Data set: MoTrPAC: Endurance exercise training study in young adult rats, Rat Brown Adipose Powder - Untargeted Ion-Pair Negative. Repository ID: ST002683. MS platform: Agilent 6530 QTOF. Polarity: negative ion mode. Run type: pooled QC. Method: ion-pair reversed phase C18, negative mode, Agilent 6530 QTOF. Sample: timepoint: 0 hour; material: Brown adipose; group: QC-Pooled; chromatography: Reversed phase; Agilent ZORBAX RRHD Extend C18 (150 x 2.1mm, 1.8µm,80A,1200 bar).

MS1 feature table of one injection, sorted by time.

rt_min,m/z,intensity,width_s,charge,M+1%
6.50,324.088,3.1e3,5,-,-
6.50,398.037,2.5e3,8,-,-
6.50,611.144,2.3e3,11,1,43
6.50,111.021,2.2e3,6,-,-
6.50,146.046,2.2e3,6,-,-
6.51,247.014,6.7e3,10,-,-
6.51,204.966,4.4e3,11,-,-
6.51,368.971,3.0e3,10,-,-
6.51,368.030,2.8e3,7,-,-
6.51,371.003,2.3e3,7,-,-
6.51,286.969,2.2e3,14,-,-
6.51,441.032,2.1e3,8,-,-
6.53,411.021,3.7e3,13,-,-
6.53,393.014,2.5e3,11,-,-
6.53,349.055,2.3e3,10,-,-
6.53,450.974,2.3e3,4,-,-
6.53,206.961,2.2e3,8,-,-
6.55,329.017,6.4e3,9,-,-
6.55,318.974,2.4e3,13,-,-
6.55,392.966,2.3e3,14,-,-
6.55,258.039,2.1e3,6,-,-
6.56,299.006,1.1e4,14,-,-
6.56,311.100,8.6e3,6,-,-
6.56,571.036,3.5e3,10,-,-
6.56,401.048,3.5e3,8,-,-
6.56,579.073,3.1e3,8,-,-
6.56,408.994,3.1e3,7,-,-
6.56,400.975,3.1e3,14,-,-
6.56,409.069,2.7e3,9,-,-
6.56,601.043,2.6e3,6,-,-
6.56,322.115,2.5e3,5,-,-
6.56,196.028,2.4e3,4,-,-
6.56,160.962,2.2e3,9,-,-
6.56,456.997,2.1e3,16,-,-
6.58,549.062,6.1e3,10,-,-
6.58,333.081,5.3e3,6,-,-
6.58,555.084,5.0e3,5,-,-
6.58,388.957,4.8e3,7,-,-
6.58,276.941,3.9e3,12,-,-
6.58,363.012,3.5e3,11,-,-
6.58,480.983,2.6e3,13,-,-
6.58,287.025,2.3e3,10,-,-
6.58,571.128,2.2e3,5,-,-
6.60,525.075,7.4e3,7,-,-
6.60,307.071,6.2e3,8,-,-
6.60,364.967,5.1e3,5,-,-
6.60,531.090,4.3e3,7,-,-
6.60,236.972,4.0e3,16,-,-
6.60,547.054,3.6e3,7,-,-
6.60,305.022,3.1e3,15,-,-
6.60,297.083,3.0e3,6,-,-
6.60,377.056,2.9e3,8,-,-
6.60,577.058,2.9e3,5,-,-
6.61,393.089,9.9e3,6,1,23
6.61,122.976,6.1e3,13,-,-
6.61,334.018,5.4e3,6,-,-
6.61,283.067,5.1e3,5,-,-
6.61,620.163,4.6e3,6,-,-
6.61,314.009,3.8e3,5,-,-
6.61,92.929,3.7e3,8,-,-
6.61,124.008,3.7e3,11,-,-
6.61,367.088,3.6e3,7,-,-
6.61,385.002,3.2e3,8,-,-
6.61,200.955,2.8e3,9,-,-
6.61,493.110,2.6e3,4,-,-
6.61,282.958,2.6e3,11,-,-
6.61,319.063,2.4e3,5,-,-
6.61,116.051,2.3e3,5,-,-
6.63,361.072,1.1e4,7,1,22
6.63,431.148,9.7e3,5,1,27
6.63,214.083,7.7e3,5,-,-
6.63,409.166,7.3e3,5,1,21
6.63,485.091,5.8e3,7,1,33
6.63,507.134,5.6e3,5,1,35
6.63,325.035,5.3e3,7,-,-
6.63,663.084,4.9e3,6,-,-
6.63,407.172,4.3e3,4,-,-
6.63,317.091,4.2e3,6,-,-
6.63,369.084,4.1e3,7,-,-
6.63,323.040,4.0e3,6,-,-
6.63,315.096,3.7e3,6,-,-
6.63,146.983,3.5e3,12,-,-
6.63,491.113,3.1e3,6,-,-
6.63,399.027,2.6e3,7,-,-
6.63,303.052,2.5e3,5,-,-
6.63,483.026,2.5e3,14,-,-
6.63,421.008,2.4e3,9,-,-
6.63,451.084,2.3e3,5,-,-
6.63,513.150,2.3e3,5,-,-
6.65,285.086,1.1e4,7,1,24
6.65,141.017,7.9e3,13,-,-
6.65,443.074,6.7e3,7,1,32
6.65,381.036,5.9e3,5,1,28
6.65,429.154,4.7e3,5,1,39
6.65,132.924,4.3e3,14,-,-
6.65,357.097,3.4e3,5,-,-
6.65,99.926,3.3e3,11,-,-
6.65,505.139,3.0e3,5,-,-
6.65,301.054,2.7e3,8,-,-
6.65,321.017,2.7e3,6,-,-
